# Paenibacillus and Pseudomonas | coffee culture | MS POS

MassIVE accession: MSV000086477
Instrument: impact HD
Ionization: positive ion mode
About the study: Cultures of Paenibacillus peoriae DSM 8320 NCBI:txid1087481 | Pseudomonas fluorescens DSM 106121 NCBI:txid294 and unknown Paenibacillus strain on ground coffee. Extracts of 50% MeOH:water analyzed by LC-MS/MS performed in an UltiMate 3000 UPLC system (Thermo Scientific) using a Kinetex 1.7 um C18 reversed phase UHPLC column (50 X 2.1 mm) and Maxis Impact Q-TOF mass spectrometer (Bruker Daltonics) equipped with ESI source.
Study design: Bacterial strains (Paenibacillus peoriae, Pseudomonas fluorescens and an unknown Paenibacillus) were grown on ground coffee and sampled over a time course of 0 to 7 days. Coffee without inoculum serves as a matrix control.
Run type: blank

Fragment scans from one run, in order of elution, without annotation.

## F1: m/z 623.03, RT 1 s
Ion m/z | 289.93 | 331.94 | 351.95 | 353.94 | 393.96 | 413.97 | 415.96 | 455.98 | 457.98 | 475.99 | 477.98 | 540.00 | 541.01 | 558.01 | 623.03
height | 4 | 7 | 5 | 4 | 16 | 10 | 10 | 14 | 4 | 18 | 30 | 84 | 9 | 30 | 100

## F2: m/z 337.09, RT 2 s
Ion m/z | 98.93 | 101.91 | 138.03 | 162.98 | 195.06 | 196.06 | 252.95 | 253.06 | 292.97 | 297.06 | 332.04 | 337.09
height | 15 | 10 | 20 | 5 | 100 | 9 | 5 | 9 | 11 | 6 | 5 | 23

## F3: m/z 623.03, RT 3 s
Ion m/z | 331.94 | 351.95 | 393.96 | 413.97 | 415.96 | 455.98 | 457.98 | 475.99 | 477.98 | 540.00 | 541.01 | 558.01 | 623.03
height | 8 | 4 | 14 | 10 | 11 | 12 | 5 | 16 | 31 | 76 | 10 | 28 | 100

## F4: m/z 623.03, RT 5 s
Ion m/z | 331.94 | 351.95 | 353.94 | 393.96 | 413.97 | 415.96 | 455.98 | 457.98 | 475.99 | 477.98 | 540.00 | 541.01 | 558.01 | 623.03
height | 7 | 8 | 5 | 18 | 10 | 10 | 14 | 4 | 14 | 31 | 84 | 10 | 28 | 100

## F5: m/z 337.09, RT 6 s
Ion m/z | 98.93 | 101.90 | 116.94 | 130.96 | 134.96 | 138.03 | 174.94 | 195.06 | 196.06 | 207.00 | 234.94 | 250.03 | 251.04 | 256.94 | 257.04 | 292.97 | 295.07 | 313.09 | 337.10
height | 11 | 7 | 13 | 6 | 6 | 19 | 5 | 100 | 11 | 6 | 7 | 6 | 5 | 5 | 4 | 27 | 13 | 5 | 12

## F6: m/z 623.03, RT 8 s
Ion m/z | 289.92 | 331.94 | 351.95 | 393.96 | 413.97 | 415.96 | 455.98 | 475.99 | 477.98 | 540.00 | 541.01 | 558.01 | 623.03
height | 5 | 8 | 5 | 14 | 10 | 10 | 13 | 17 | 32 | 85 | 9 | 28 | 100

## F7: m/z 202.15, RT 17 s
Ion m/z | 98.93 | 116.94 | 134.96 | 152.97
height | 100 | 47 | 22 | 5

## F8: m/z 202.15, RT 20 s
Ion m/z | 98.93 | 99.93 | 102.05 | 116.95 | 134.96 | 152.97
height | 100 | 4 | 9 | 40 | 23 | 5

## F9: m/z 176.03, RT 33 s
Ion m/z | 90.90 | 98.93 | 106.48 | 108.00 | 111.01 | 115.49 | 116.94 | 124.49 | 132.92 | 133.01 | 133.92 | 134.96 | 134.99 | 142.92 | 144.00 | 145.04 | 148.04 | 149.04 | 150.93 | 153.01 | 174.07 | 176.04
height | 12 | 40 | 23 | 21 | 15 | 45 | 13 | 100 | 37 | 15 | 7 | 8 | 8 | 8 | 10 | 7 | 25 | 8 | 17 | 24 | 12 | 53

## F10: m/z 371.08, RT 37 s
Ion m/z | 98.93 | 116.95 | 138.02 | 154.97 | 165.06 | 195.06 | 196.06 | 196.98 | 203.53 | 207.01 | 283.03 | 285.01 | 307.47 | 311.06 | 327.03 | 329.07 | 337.48
height | 17 | 12 | 6 | 7 | 5 | 100 | 10 | 6 | 5 | 6 | 8 | 6 | 6 | 7 | 8 | 8 | 7

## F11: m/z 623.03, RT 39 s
Ion m/z | 331.94 | 351.95 | 353.94 | 393.96 | 413.97 | 415.96 | 455.98 | 457.98 | 475.99 | 477.98 | 540.00 | 541.01 | 558.01 | 623.03
height | 6 | 6 | 5 | 16 | 9 | 11 | 14 | 5 | 15 | 30 | 78 | 8 | 29 | 100

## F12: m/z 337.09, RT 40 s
Ion m/z | 96.00 | 98.93 | 101.90 | 119.92 | 134.96 | 138.02 | 152.97 | 195.06 | 196.06 | 203.53 | 216.03 | 251.02 | 252.96 | 256.94 | 274.96 | 279.05 | 292.96 | 337.09
height | 9 | 28 | 11 | 10 | 7 | 7 | 5 | 100 | 17 | 6 | 7 | 10 | 6 | 7 | 10 | 6 | 11 | 20

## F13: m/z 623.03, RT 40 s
Ion m/z | 289.93 | 331.94 | 351.95 | 393.96 | 413.97 | 415.96 | 455.98 | 475.99 | 477.98 | 478.98 | 540.00 | 541.00 | 558.01 | 623.03
height | 5 | 7 | 6 | 16 | 13 | 11 | 14 | 18 | 31 | 4 | 81 | 10 | 31 | 100

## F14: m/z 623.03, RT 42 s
Ion m/z | 289.93 | 331.94 | 351.95 | 393.96 | 413.97 | 415.96 | 455.98 | 457.98 | 475.99 | 477.98 | 540.00 | 541.00 | 558.01 | 623.03
height | 5 | 8 | 7 | 15 | 10 | 12 | 13 | 5 | 17 | 29 | 82 | 8 | 28 | 100

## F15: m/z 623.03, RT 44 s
Ion m/z | 331.94 | 351.95 | 393.96 | 413.97 | 415.96 | 455.98 | 457.98 | 475.99 | 477.98 | 540.00 | 541.01 | 558.01 | 623.03
height | 5 | 5 | 12 | 9 | 11 | 12 | 5 | 15 | 29 | 79 | 9 | 28 | 100

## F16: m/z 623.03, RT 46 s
Ion m/z | 289.93 | 331.94 | 351.95 | 393.96 | 413.97 | 415.96 | 455.98 | 457.97 | 475.99 | 477.98 | 540.00 | 541.01 | 558.01 | 623.03
height | 6 | 5 | 5 | 15 | 9 | 10 | 15 | 4 | 15 | 31 | 81 | 9 | 29 | 100

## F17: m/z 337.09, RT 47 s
Ion m/z | 98.93 | 101.91 | 116.95 | 134.96 | 138.03 | 139.03 | 149.02 | 164.95 | 181.00 | 195.06 | 234.94 | 253.06 | 256.94 | 271.07 | 274.96 | 292.97 | 295.07 | 337.09
height | 12 | 16 | 13 | 7 | 19 | 6 | 7 | 6 | 5 | 100 | 6 | 5 | 6 | 8 | 9 | 5 | 6 | 11

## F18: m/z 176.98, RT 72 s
Ion m/z | 98.93 | 103.01 | 106.48 | 107.93 | 108.01 | 110.98 | 111.01 | 115.48 | 116.94 | 124.49 | 125.94 | 131.02 | 132.92 | 133.02 | 134.96 | 136.04 | 139.96 | 144.00 | 148.04 | 149.04 | 160.04 | 175.06
height | 60 | 13 | 26 | 12 | 17 | 10 | 36 | 74 | 31 | 100 | 13 | 8 | 10 | 13 | 12 | 9 | 11 | 10 | 18 | 19 | 11 | 15

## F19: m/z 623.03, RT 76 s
Ion m/z | 289.93 | 331.94 | 351.94 | 353.94 | 393.96 | 413.97 | 415.96 | 455.98 | 457.97 | 475.99 | 477.98 | 540.00 | 541.00 | 558.01 | 623.03
height | 4 | 9 | 6 | 5 | 17 | 13 | 12 | 15 | 4 | 18 | 35 | 95 | 8 | 33 | 100

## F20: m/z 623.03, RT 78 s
Ion m/z | 289.93 | 331.94 | 351.95 | 353.94 | 393.96 | 413.97 | 415.96 | 455.98 | 457.98 | 475.99 | 477.98 | 540.00 | 541.00 | 558.01 | 623.03
height | 5 | 6 | 7 | 5 | 20 | 12 | 13 | 16 | 5 | 18 | 32 | 89 | 9 | 30 | 100

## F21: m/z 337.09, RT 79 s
Ion m/z | 96.01 | 98.93 | 101.91 | 116.95 | 123.99 | 134.96 | 138.03 | 142.05 | 154.96 | 162.99 | 195.06 | 196.06 | 208.97 | 269.03 | 271.07 | 274.96 | 277.05 | 292.96 | 295.07 | 297.06 | 315.10 | 337.09
height | 5 | 22 | 16 | 9 | 6 | 6 | 14 | 6 | 5 | 6 | 100 | 14 | 6 | 7 | 6 | 6 | 6 | 10 | 10 | 7 | 6 | 18

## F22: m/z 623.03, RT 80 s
Ion m/z | 331.94 | 351.95 | 393.96 | 413.97 | 415.96 | 455.98 | 457.98 | 475.99 | 477.98 | 540.00 | 541.01 | 558.01 | 623.03
height | 7 | 6 | 15 | 9 | 9 | 14 | 5 | 15 | 30 | 83 | 9 | 30 | 100

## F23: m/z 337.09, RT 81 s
Ion m/z | 95.00 | 98.93 | 101.91 | 116.94 | 119.92 | 138.03 | 151.06 | 162.99 | 172.98 | 178.98 | 190.99 | 195.06 | 196.06 | 203.54 | 239.04 | 252.95 | 253.06 | 269.04 | 274.96 | 292.97 | 295.07 | 337.09
height | 6 | 22 | 5 | 12 | 12 | 26 | 5 | 6 | 7 | 5 | 6 | 100 | 6 | 7 | 6 | 9 | 7 | 6 | 12 | 6 | 8 | 17

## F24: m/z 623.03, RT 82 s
Ion m/z | 289.92 | 331.94 | 351.95 | 353.94 | 393.96 | 413.97 | 415.96 | 455.98 | 475.99 | 477.98 | 478.98 | 540.00 | 541.00 | 558.01 | 623.03
height | 4 | 8 | 5 | 5 | 15 | 12 | 12 | 17 | 17 | 31 | 5 | 92 | 8 | 30 | 100

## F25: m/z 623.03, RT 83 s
Ion m/z | 331.94 | 393.96 | 413.97 | 415.96 | 455.98 | 457.98 | 475.99 | 477.98 | 540.00 | 541.01 | 558.01 | 623.03
height | 7 | 15 | 10 | 11 | 14 | 5 | 17 | 29 | 85 | 8 | 30 | 100

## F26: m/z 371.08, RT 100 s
Ion m/z | 98.93 | 116.94 | 134.96 | 138.03 | 139.03 | 172.98 | 190.99 | 193.05 | 194.05 | 195.06 | 196.07 | 230.04 | 248.06 | 297.47 | 309.02 | 326.93
height | 15 | 16 | 6 | 11 | 5 | 6 | 6 | 5 | 8 | 100 | 26 | 9 | 6 | 10 | 6 | 5

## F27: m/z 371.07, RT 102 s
Ion m/z | 98.93 | 116.95 | 134.97 | 138.03 | 156.07 | 191.00 | 194.05 | 195.06 | 196.07 | 198.94 | 212.03 | 216.93 | 230.04 | 232.05 | 267.04 | 283.04 | 287.05 | 292.96 | 345.12
height | 18 | 10 | 7 | 10 | 8 | 7 | 9 | 100 | 17 | 5 | 5 | 6 | 8 | 6 | 7 | 5 | 6 | 9 | 6

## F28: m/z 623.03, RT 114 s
Ion m/z | 289.93 | 331.94 | 351.95 | 393.96 | 413.97 | 415.96 | 455.98 | 457.98 | 475.99 | 477.98 | 540.00 | 541.01 | 558.01 | 623.03
height | 4 | 8 | 6 | 15 | 10 | 9 | 14 | 4 | 17 | 29 | 86 | 9 | 31 | 100

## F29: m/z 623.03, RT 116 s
Ion m/z | 331.94 | 351.95 | 353.94 | 393.96 | 413.97 | 415.96 | 455.98 | 457.97 | 475.99 | 477.98 | 478.98 | 540.00 | 541.00 | 558.01 | 623.03
height | 8 | 6 | 4 | 16 | 11 | 12 | 15 | 6 | 18 | 30 | 4 | 83 | 9 | 30 | 100

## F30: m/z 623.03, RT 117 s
Ion m/z | 289.92 | 331.94 | 351.95 | 353.94 | 393.96 | 395.96 | 413.97 | 415.96 | 455.98 | 457.98 | 475.99 | 477.98 | 540.00 | 541.01 | 558.01 | 623.03
height | 5 | 9 | 6 | 4 | 16 | 4 | 11 | 10 | 14 | 5 | 19 | 32 | 85 | 8 | 29 | 100

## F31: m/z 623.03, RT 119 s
Ion m/z | 289.93 | 331.94 | 351.95 | 393.96 | 413.97 | 415.96 | 455.98 | 457.98 | 475.99 | 477.98 | 478.99 | 540.00 | 541.01 | 558.01 | 623.03
height | 5 | 8 | 6 | 15 | 13 | 12 | 15 | 4 | 17 | 33 | 5 | 86 | 10 | 31 | 100

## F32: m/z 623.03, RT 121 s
Ion m/z | 289.92 | 331.94 | 351.95 | 393.96 | 413.97 | 415.96 | 455.98 | 457.97 | 475.99 | 477.98 | 540.00 | 541.01 | 558.02 | 623.03
height | 5 | 7 | 5 | 15 | 9 | 11 | 15 | 4 | 19 | 30 | 84 | 9 | 30 | 100

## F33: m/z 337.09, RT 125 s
Ion m/z | 98.93 | 101.91 | 116.94 | 130.96 | 138.03 | 162.99 | 194.05 | 195.06 | 196.06 | 234.93 | 251.02 | 253.06 | 274.95 | 287.06 | 292.97 | 297.10 | 337.09
height | 36 | 9 | 6 | 8 | 18 | 11 | 5 | 100 | 11 | 7 | 9 | 5 | 9 | 5 | 18 | 6 | 17

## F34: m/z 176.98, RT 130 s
Ion m/z | 87.98 | 97.47 | 97.94 | 98.93 | 101.98 | 106.48 | 107.93 | 108.00 | 110.03 | 111.01 | 115.49 | 115.99 | 116.94 | 124.49 | 133.01 | 134.96 | 139.97 | 148.04 | 149.05 | 150.94 | 153.01 | 157.98
height | 8 | 11 | 9 | 35 | 8 | 9 | 21 | 19 | 8 | 35 | 81 | 11 | 26 | 100 | 15 | 8 | 17 | 19 | 17 | 8 | 11 | 11

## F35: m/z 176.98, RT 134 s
Ion m/z | 91.01 | 97.47 | 97.95 | 98.93 | 106.48 | 107.93 | 108.00 | 111.01 | 115.49 | 116.94 | 122.99 | 124.49 | 125.94 | 133.01 | 134.02 | 134.96 | 139.96 | 143.96 | 144.00 | 148.04 | 153.01 | 177.07
height | 17 | 14 | 10 | 45 | 22 | 17 | 10 | 41 | 50 | 23 | 9 | 100 | 14 | 12 | 11 | 17 | 10 | 11 | 10 | 13 | 14 | 14

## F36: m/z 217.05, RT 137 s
Ion m/z | 72.88 | 90.90 | 98.93 | 100.90 | 116.94 | 132.92 | 134.96 | 142.92 | 150.93 | 151.93 | 152.97 | 155.94 | 158.96 | 168.95 | 176.94 | 195.06
height | 6 | 16 | 100 | 4 | 61 | 59 | 21 | 10 | 57 | 6 | 9 | 6 | 4 | 6 | 5 | 4

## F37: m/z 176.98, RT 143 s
Ion m/z | 97.47 | 98.93 | 101.98 | 106.48 | 107.93 | 110.03 | 110.49 | 111.01 | 115.49 | 115.99 | 116.94 | 124.49 | 125.95 | 133.01 | 134.02 | 139.96 | 144.99 | 148.04 | 149.05 | 150.94 | 153.01 | 160.04
height | 10 | 30 | 9 | 11 | 26 | 11 | 10 | 40 | 53 | 10 | 12 | 100 | 14 | 16 | 10 | 12 | 11 | 11 | 18 | 11 | 13 | 11

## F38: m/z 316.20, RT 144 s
Ion m/z | 81.02 | 84.03 | 98.93 | 102.05 | 104.99 | 115.00 | 116.94 | 123.08 | 124.08 | 128.07 | 134.95 | 149.02 | 150.03 | 195.06 | 216.93 | 256.94 | 274.96 | 292.96 | 316.20
height | 11 | 7 | 5 | 100 | 25 | 13 | 4 | 25 | 5 | 13 | 5 | 41 | 5 | 10 | 4 | 6 | 4 | 6 | 11

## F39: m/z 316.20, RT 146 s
Ion m/z | 81.02 | 84.03 | 98.93 | 102.05 | 103.05 | 104.99 | 115.00 | 116.95 | 123.08 | 124.08 | 128.07 | 138.03 | 142.94 | 149.02 | 150.03 | 195.06 | 256.94 | 257.05 | 274.96 | 275.05 | 292.97 | 316.20
height | 10 | 16 | 15 | 100 | 6 | 26 | 6 | 8 | 20 | 8 | 7 | 6 | 6 | 82 | 19 | 25 | 7 | 7 | 9 | 7 | 16 | 13

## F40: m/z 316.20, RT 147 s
Ion m/z | 81.02 | 83.99 | 84.03 | 98.93 | 99.93 | 102.05 | 103.05 | 104.99 | 115.00 | 123.08 | 124.00 | 128.07 | 129.07 | 134.96 | 142.97 | 144.98 | 149.02 | 150.03 | 195.06 | 212.98 | 292.97 | 316.19
height | 10 | 5 | 5 | 18 | 5 | 53 | 5 | 42 | 13 | 25 | 5 | 5 | 5 | 8 | 4 | 6 | 100 | 10 | 18 | 6 | 13 | 11

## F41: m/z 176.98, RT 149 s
Ion m/z | 71.90 | 90.90 | 91.01 | 97.47 | 98.93 | 106.48 | 107.93 | 108.00 | 111.01 | 115.49 | 115.99 | 116.95 | 124.49 | 130.03 | 133.01 | 139.97 | 143.96 | 144.00 | 146.02 | 149.05 | 157.98 | 177.07
height | 7 | 10 | 15 | 7 | 19 | 23 | 16 | 12 | 30 | 66 | 8 | 17 | 100 | 8 | 12 | 9 | 9 | 10 | 12 | 18 | 10 | 7

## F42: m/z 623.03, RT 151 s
Ion m/z | 289.92 | 331.94 | 351.95 | 393.96 | 413.97 | 415.96 | 455.98 | 457.98 | 475.99 | 477.98 | 540.00 | 541.01 | 558.01 | 623.03
height | 5 | 8 | 7 | 16 | 11 | 11 | 13 | 5 | 18 | 34 | 81 | 9 | 31 | 100

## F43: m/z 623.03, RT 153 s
Ion m/z | 289.93 | 331.94 | 351.95 | 353.94 | 393.96 | 413.97 | 415.96 | 455.98 | 475.99 | 477.98 | 540.00 | 541.01 | 558.02 | 623.03
height | 4 | 8 | 5 | 4 | 13 | 11 | 12 | 14 | 15 | 28 | 80 | 7 | 27 | 100

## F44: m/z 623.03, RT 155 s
Ion m/z | 289.92 | 291.92 | 331.94 | 351.95 | 393.96 | 413.97 | 415.96 | 455.98 | 475.99 | 477.98 | 540.00 | 541.00 | 558.01 | 623.03
height | 4 | 4 | 7 | 6 | 15 | 9 | 12 | 12 | 18 | 29 | 80 | 9 | 29 | 100

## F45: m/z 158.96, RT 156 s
Ion m/z | 71.90 | 98.93 | 114.96 | 116.94 | 130.03 | 132.04 | 134.96 | 136.99 | 159.04
height | 9 | 100 | 5 | 55 | 6 | 6 | 27 | 5 | 5

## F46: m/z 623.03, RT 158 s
Ion m/z | 289.93 | 331.94 | 351.95 | 393.96 | 413.97 | 415.96 | 455.98 | 457.98 | 475.99 | 477.98 | 540.00 | 541.01 | 558.01 | 623.03
height | 6 | 9 | 6 | 15 | 11 | 10 | 15 | 4 | 19 | 32 | 86 | 9 | 30 | 100

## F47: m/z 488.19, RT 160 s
Ion m/z | 210.08 | 211.09 | 244.07 | 301.06 | 302.06
height | 100 | 12 | 4 | 53 | 10

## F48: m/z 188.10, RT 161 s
Ion m/z | 79.00 | 81.02 | 83.04 | 86.01 | 91.01 | 93.02 | 97.05 | 98.05 | 100.03 | 100.07 | 105.03 | 107.04 | 108.05 | 124.07 | 125.06 | 135.04 | 140.98 | 142.09 | 152.07 | 153.06 | 170.08 | 188.04
height | 57 | 19 | 100 | 14 | 12 | 13 | 35 | 11 | 19 | 33 | 12 | 86 | 12 | 37 | 63 | 25 | 12 | 41 | 19 | 14 | 14 | 11

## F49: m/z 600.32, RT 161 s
Ion m/z | 226.05 | 244.06 | 262.07 | 263.08 | 413.19 | 414.19 | 415.19
height | 11 | 19 | 35 | 6 | 100 | 19 | 5

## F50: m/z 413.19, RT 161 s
Ion m/z | 96.00 | 195.06 | 210.08 | 226.05 | 244.06 | 245.07 | 262.08 | 263.08 | 264.08 | 413.19
height | 4 | 21 | 15 | 28 | 100 | 11 | 93 | 8 | 6 | 12

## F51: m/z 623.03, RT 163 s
Ion m/z | 289.93 | 331.94 | 351.95 | 353.94 | 393.96 | 413.97 | 415.96 | 455.98 | 457.98 | 475.99 | 477.98 | 540.00 | 541.01 | 558.01 | 623.03
height | 7 | 7 | 5 | 5 | 15 | 14 | 12 | 15 | 4 | 18 | 32 | 91 | 9 | 36 | 100

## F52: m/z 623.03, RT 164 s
Ion m/z | 289.92 | 331.94 | 351.95 | 353.94 | 393.96 | 413.97 | 415.96 | 455.98 | 457.98 | 475.99 | 477.98 | 540.00 | 541.00 | 558.01 | 623.03
height | 6 | 9 | 6 | 4 | 15 | 10 | 10 | 16 | 6 | 15 | 32 | 84 | 10 | 30 | 100

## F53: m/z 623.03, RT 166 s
Ion m/z | 289.92 | 291.92 | 331.94 | 351.95 | 353.94 | 373.95 | 393.96 | 413.97 | 415.96 | 455.98 | 457.98 | 475.99 | 477.98 | 540.00 | 541.00 | 558.01 | 623.03
height | 6 | 4 | 10 | 7 | 4 | 4 | 18 | 12 | 13 | 14 | 4 | 19 | 39 | 87 | 10 | 33 | 100

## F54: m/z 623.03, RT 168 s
Ion m/z | 289.92 | 331.94 | 351.95 | 353.94 | 393.96 | 395.96 | 413.97 | 415.96 | 455.98 | 457.98 | 475.99 | 477.98 | 478.98 | 540.00 | 541.00 | 558.01 | 623.03
height | 5 | 8 | 6 | 4 | 15 | 4 | 10 | 11 | 16 | 5 | 19 | 33 | 4 | 84 | 9 | 32 | 100

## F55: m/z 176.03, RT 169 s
Ion m/z | 80.98 | 98.93 | 106.48 | 107.93 | 108.00 | 111.01 | 115.49 | 116.94 | 124.49 | 126.02 | 130.03 | 133.01 | 134.02 | 134.99 | 144.00 | 146.02 | 148.04 | 149.05 | 153.00 | 161.05 | 174.06 | 176.04
height | 11 | 15 | 14 | 9 | 29 | 12 | 57 | 12 | 100 | 16 | 9 | 14 | 15 | 12 | 12 | 9 | 14 | 23 | 10 | 9 | 9 | 51

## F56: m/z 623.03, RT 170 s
Ion m/z | 289.93 | 331.94 | 351.95 | 393.96 | 413.97 | 415.96 | 455.98 | 457.98 | 475.98 | 477.98 | 540.00 | 541.00 | 558.01 | 623.03
height | 5 | 9 | 7 | 18 | 11 | 12 | 17 | 5 | 17 | 33 | 89 | 9 | 32 | 100

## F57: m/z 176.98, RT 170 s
Ion m/z | 91.01 | 97.47 | 98.93 | 106.48 | 107.93 | 108.00 | 110.49 | 111.01 | 115.49 | 118.02 | 124.49 | 125.95 | 133.01 | 135.03 | 139.97 | 143.96 | 144.00 | 148.04 | 149.05 | 150.05 | 153.01 | 157.98
height | 16 | 13 | 39 | 20 | 20 | 22 | 15 | 40 | 71 | 10 | 100 | 11 | 19 | 11 | 11 | 9 | 20 | 13 | 25 | 10 | 12 | 13

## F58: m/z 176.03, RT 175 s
Ion m/z | 80.98 | 97.47 | 98.93 | 106.48 | 107.93 | 108.00 | 110.03 | 111.01 | 115.48 | 116.94 | 124.49 | 132.03 | 133.01 | 134.96 | 147.03 | 148.04 | 149.04 | 150.93 | 153.01 | 174.06 | 176.04 | 176.07
height | 8 | 14 | 27 | 17 | 10 | 24 | 9 | 9 | 90 | 10 | 100 | 7 | 28 | 8 | 10 | 16 | 7 | 7 | 9 | 11 | 32 | 8

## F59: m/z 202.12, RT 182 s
Ion m/z | 98.93 | 116.94 | 134.96 | 152.97 | 195.06
height | 100 | 52 | 22 | 8 | 6

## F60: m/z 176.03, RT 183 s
Ion m/z | 97.47 | 97.95 | 98.93 | 106.48 | 107.93 | 108.00 | 111.01 | 115.49 | 124.49 | 124.99 | 130.03 | 133.01 | 134.02 | 144.00 | 145.49 | 148.04 | 153.01 | 157.98 | 164.52 | 174.06 | 176.04 | 176.07
height | 15 | 10 | 16 | 12 | 15 | 37 | 23 | 80 | 100 | 21 | 11 | 20 | 13 | 11 | 10 | 32 | 30 | 10 | 10 | 19 | 48 | 16

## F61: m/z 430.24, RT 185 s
Ion m/z | 102.05 | 115.00 | 123.08 | 159.03 | 195.06 | 216.10 | 217.10 | 430.24
height | 10 | 12 | 19 | 39 | 10 | 100 | 11 | 6

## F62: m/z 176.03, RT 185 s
Ion m/z | 96.00 | 97.47 | 98.93 | 106.48 | 107.93 | 108.00 | 111.01 | 115.48 | 115.99 | 116.95 | 124.49 | 130.02 | 132.92 | 133.01 | 134.96 | 136.00 | 144.00 | 148.04 | 149.05 | 153.01 | 174.06 | 176.04
height | 7 | 7 | 13 | 29 | 11 | 27 | 16 | 68 | 8 | 10 | 100 | 9 | 13 | 19 | 11 | 8 | 17 | 14 | 14 | 7 | 12 | 31

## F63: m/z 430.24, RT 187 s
Ion m/z | 84.03 | 102.05 | 115.00 | 116.00 | 123.08 | 159.03 | 172.98 | 195.06 | 216.10 | 217.10 | 242.12 | 430.24
height | 7 | 4 | 19 | 4 | 19 | 30 | 4 | 30 | 100 | 10 | 9 | 6
